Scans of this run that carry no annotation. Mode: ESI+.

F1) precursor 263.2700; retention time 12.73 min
strong (>30%): 132.1110
medium (5-30%): 245.1391
weak (<5%): 123.0878 146.1103 151.1595 163.1576 167.1200 175.1745 203.0983 205.2107 217.1917 221.1717 227.1747 235.1641

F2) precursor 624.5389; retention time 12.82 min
strong (>30%): 327.1900 467.3816 607.4843
medium (5-30%): 177.1451 221.0799 273.2532 606.6017
weak (<5%): 133.0509 141.1535 229.1443 239.1315 265.2080 283.2010 309.2502 381.2206 437.2064 466.5099 493.5133 494.3811 495.4277 537.2171 564.2469 565.3704 566.4037 579.6459 588.7078 589.5378 616.0202

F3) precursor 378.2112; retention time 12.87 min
strong (>30%): 97.0973 99.0259 115.0221 156.9929 248.1587 360.2596 361.2303
medium (5-30%): 85.1183 95.1337 101.0329 111.1237 113.1048 123.0569 133.0753 139.1040 141.0781 142.1209 155.0964 159.0801 171.1368 191.2198 195.1529 231.1711 301.2507 318.1786 320.3237 342.3201 343.2556

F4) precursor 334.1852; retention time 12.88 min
strong (>30%): 97.0861 157.1250 171.1125 316.2149 317.1888
medium (5-30%): 99.1221 115.1553 131.0719 137.0832 145.1651 149.1685 159.1105 164.1804 167.1214 169.0698 187.1948 204.1015 215.2368 225.2127 233.2244 259.2491 267.2021 271.2727 274.3155 288.3336 289.1944 290.2355 299.1784

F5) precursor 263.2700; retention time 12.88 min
strong (>30%): 132.1380
medium (5-30%): 104.9920 245.1529
weak (<5%): 95.0851 109.0644 109.1011 121.1010 123.0803 123.1167 135.1165 137.0960 146.1536 147.1170 151.0754 161.1321 175.1110 189.1641 203.1056 203.1422 205.0834 205.1210 217.1211 217.1581 221.1163 227.1431 245.1169 245.1888 245.2260

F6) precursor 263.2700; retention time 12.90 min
strong (>30%): 132.1651
medium (5-30%): 245.2815
weak (<5%): 123.0855 146.1629 151.1799 167.1937 189.1673 203.1404 205.1952 217.2420 221.1600 227.2484 235.2099

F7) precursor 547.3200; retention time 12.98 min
strong (>30%): 528.4850 529.4213 530.3952
medium (5-30%): 319.2294 391.3304 417.3002 426.9805 433.2898 459.2814 473.4353 487.3792 489.3887 501.5076 502.9803 511.4862 512.3658 515.5490 538.8881
weak (<5%): 271.1607 283.1375 285.2071 345.2935 359.3144 374.2314 392.4593 431.3912 471.3154 475.1620

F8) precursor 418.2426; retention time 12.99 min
strong (>30%): 127.0665 275.0711 293.1571 401.2915 402.2961
medium (5-30%): 85.0982 113.0468 141.1417 149.0067 197.1345 263.2256 265.1685 271.1797 279.2037 321.2610 331.2823 345.2165 359.1789 360.3230 361.1823 363.2705 373.3571 375.2242 377.2909 383.2188 384.3728 391.3886 400.4775

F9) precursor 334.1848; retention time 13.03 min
strong (>30%): 97.0992 101.1190 113.1443 316.2360 317.1813
medium (5-30%): 99.0738 109.1317 111.1292 123.1609 139.1445 141.0972 149.1304 157.0738 167.1667 169.1265 171.1380 187.0139 204.1882 215.1530 242.2222 243.2127 267.2656 271.3409 274.2548 289.2460 298.2795 299.2186 306.2997

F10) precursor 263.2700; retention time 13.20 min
strong (>30%): 132.1381
medium (5-30%): 104.9920 245.1531
weak (<5%): 95.0852 107.0855 109.1007 113.0589 121.1010 123.0801 123.1165 133.1008 137.0960 146.1538 147.1164 149.1315 151.0747 151.1113 175.1115 203.1061 203.1432 205.0846 205.1220 217.1222 217.1588 221.1170 245.1161 245.1893 245.2261

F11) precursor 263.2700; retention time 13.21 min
strong (>30%): 132.1144
medium (5-30%): 245.1923
weak (<5%): 135.1798 167.1618 189.1721 203.0883 205.1978 217.1409 235.2437 246.1194

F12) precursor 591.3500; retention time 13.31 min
strong (>30%): 531.2290 573.5200 574.3849
medium (5-30%): 387.1151 403.3485 405.2728 447.1909 459.2582 461.2495 477.3717 489.4553 503.3508 529.6115 533.3871 545.2979 547.2306 555.5150 556.3420 559.5300 572.8167 582.7070
weak (<5%): 251.1461 265.1248 391.4163 487.3482 515.4068 517.2415 557.2839

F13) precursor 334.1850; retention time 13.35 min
strong (>30%): 113.1087 171.1294 316.2509 317.1514
medium (5-30%): 99.1088 109.0636 111.0150 123.0874 129.1140 131.1600 139.1439 141.1774 149.1402 155.0914 157.1215 165.1692 167.1103 169.0748 187.2230 204.1792 211.0549 215.1795 243.1520 257.1994 271.1237 273.9950 298.2507 299.1022

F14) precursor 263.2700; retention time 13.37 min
strong (>30%): 132.1380
medium (5-30%): 104.9920 245.1530 245.2262
weak (<5%): 95.0852 109.1008 113.0594 121.1009 123.0802 123.1164 135.1171 137.0961 146.1536 147.1164 149.1324 151.0757 161.1324 175.1118 203.1066 203.1431 205.0847 205.1218 217.1220 217.1581 221.1160 227.1439 245.1162 245.1894

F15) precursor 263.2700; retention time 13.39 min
strong (>30%): 132.1403
medium (5-30%): 245.2066
weak (<5%): 123.1020 135.1382 146.1740 151.1879 163.1806 167.1587 203.0828 205.2005 217.2401 235.2104 246.2399

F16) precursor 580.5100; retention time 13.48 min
strong (>30%): 283.1353 423.2788 562.4636
medium (5-30%): 184.0382 563.4440 580.5160
weak (<5%): 133.0793 141.1319 177.0487 221.1276 229.2015 239.1110 265.2122 273.2635 379.3706 520.3696 521.2192 522.2441 525.2552 535.5875 544.5437 545.2936 561.8460

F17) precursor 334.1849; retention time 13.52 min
strong (>30%): 171.0739 316.3884 317.1853
medium (5-30%): 97.1149 99.1309 109.0872 111.0902 113.1208 125.1404 127.1416 131.1298 137.1434 139.0978 141.1772 149.0986 153.1279 157.1298 167.0170 169.1117 191.2055 204.2162 215.2079 271.2168 274.2720 275.2529 292.3034 299.0937 306.1577

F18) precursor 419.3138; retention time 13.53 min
strong (>30%): 127.1373 275.1239 293.1198 401.3310 419.3100
medium (5-30%): 85.1093 141.1661 148.9731 261.1058 289.1474 331.3654 359.3028 363.2107 402.2300
weak (<5%): 99.0193 123.1307 157.2027 273.3219 277.2238 279.1339 291.3069 307.3376 345.1551 373.1831 375.3043 383.3625 384.1434 391.4052

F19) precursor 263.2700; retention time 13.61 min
strong (>30%): 132.1380
medium (5-30%): 104.9920 245.1529
weak (<5%): 95.0849 107.0850 109.0643 109.1006 121.1009 123.0802 123.1164 137.0592 137.0959 146.1535 147.1165 149.1317 151.1115 161.1317 175.1110 203.1056 205.0844 205.1217 217.1220 217.1589 221.1160 227.1424 245.1169 245.1891 245.2256

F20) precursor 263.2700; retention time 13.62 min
strong (>30%): 132.1254
medium (5-30%): 245.1848
weak (<5%): 123.0833 132.9869 146.1579 203.2012 205.1366 217.1863 221.1809 227.2402

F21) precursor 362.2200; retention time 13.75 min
strong (>30%): 345.1773
medium (5-30%): 97.0997 99.0207 101.0289 111.1210 113.1018 115.0916 123.1216 141.1792 157.0581 181.0575 215.2220 232.1588 295.1511 302.2079 327.2316 344.2856
weak (<5%): 85.1073 243.2426 274.2181 287.1359 299.2195 303.1283 304.2119 316.2657 317.1476 326.3406 343.4155

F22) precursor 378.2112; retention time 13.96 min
strong (>30%): 97.0835 99.0962 101.1175 113.0323 115.0247 123.1492 157.0381 248.2357 318.1094 360.2623 361.2578
medium (5-30%): 109.1438 111.1500 137.0961 142.1192 155.1380 159.0567 169.2062 171.1835 203.1234 231.1203 234.2146 290.3304 293.2015 301.2277 320.2610 343.2218 359.2103

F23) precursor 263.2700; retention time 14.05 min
strong (>30%): 132.1381
medium (5-30%): 104.9920 245.1530
weak (<5%): 95.0850 109.0643 109.1010 113.0595 121.1008 123.0801 123.1166 133.1007 135.1165 137.0955 146.1538 147.1164 151.0748 175.1113 203.1064 203.1420 205.0840 205.1206 217.1218 217.1586 221.1172 227.1434 245.1162 245.1898 245.2258

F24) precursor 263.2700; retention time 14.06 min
strong (>30%): 132.1121
medium (5-30%): 245.1705
weak (<5%): 123.1051 175.1839 189.1706 203.1510 205.2234 217.1161 221.2141 246.1659

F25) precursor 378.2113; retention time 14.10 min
strong (>30%): 99.1112 111.1466 113.0871 115.1340 156.9970 248.1216 360.3203 361.2582
medium (5-30%): 93.0959 101.1172 109.1213 121.1567 123.1271 125.1163 131.1183 141.1492 159.1239 171.1529 195.2509 231.2199 289.2365 290.3205 311.2370 318.1621 320.2740 334.3837 342.4254 343.2279

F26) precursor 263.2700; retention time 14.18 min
strong (>30%): 132.1380
medium (5-30%): 104.9919 245.1529
weak (<5%): 95.0851 109.0643 109.1007 113.0594 121.1009 123.0803 123.1161 137.0957 146.1537 147.1163 149.1317 151.0753 161.1324 175.1116 203.1064 205.0839 205.1222 217.1213 217.1582 221.1169 227.1435 245.1167 245.1893 245.2259

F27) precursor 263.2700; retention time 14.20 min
strong (>30%): 132.1268
medium (5-30%): 245.1832
weak (<5%): 203.0880 205.1636 217.1711 221.2545 227.1859 246.2563

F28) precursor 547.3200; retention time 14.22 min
strong (>30%): 528.6147 529.4631 530.3651
medium (5-30%): 262.2880 341.2277 343.2421 359.2635 415.0156 417.3552 435.4040 447.3422 459.4481 473.3633 487.2685 489.3083 501.3759 503.3737 511.4337 512.3712 515.3196 538.2744
weak (<5%): 209.2026 227.2024 251.3109 443.3991 453.4348 485.4037 500.7060

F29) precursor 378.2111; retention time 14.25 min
strong (>30%): 97.1349 99.0608 111.0217 113.1160 114.1345 115.1524 141.0829 157.1084 248.2231 318.2417 360.2970 361.2637
medium (5-30%): 125.0537 139.1828 142.1832 155.1710 171.1774 195.1445 235.2480 290.2376 294.3454 296.8941 316.3096 320.2985 327.3130 332.3852 341.1049 343.1431

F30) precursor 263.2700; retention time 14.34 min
strong (>30%): 132.1380
medium (5-30%): 104.9919 245.1532
weak (<5%): 95.0850 109.1009 121.1011 123.0802 123.1165 137.0961 146.1537 151.0752 151.1110 161.1323 175.1115 203.1060 205.0847 205.1216 217.1210 217.1586 221.1167 227.1426 245.1163 245.1892 245.2258

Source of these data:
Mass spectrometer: LTQ Velos ETD
Sample: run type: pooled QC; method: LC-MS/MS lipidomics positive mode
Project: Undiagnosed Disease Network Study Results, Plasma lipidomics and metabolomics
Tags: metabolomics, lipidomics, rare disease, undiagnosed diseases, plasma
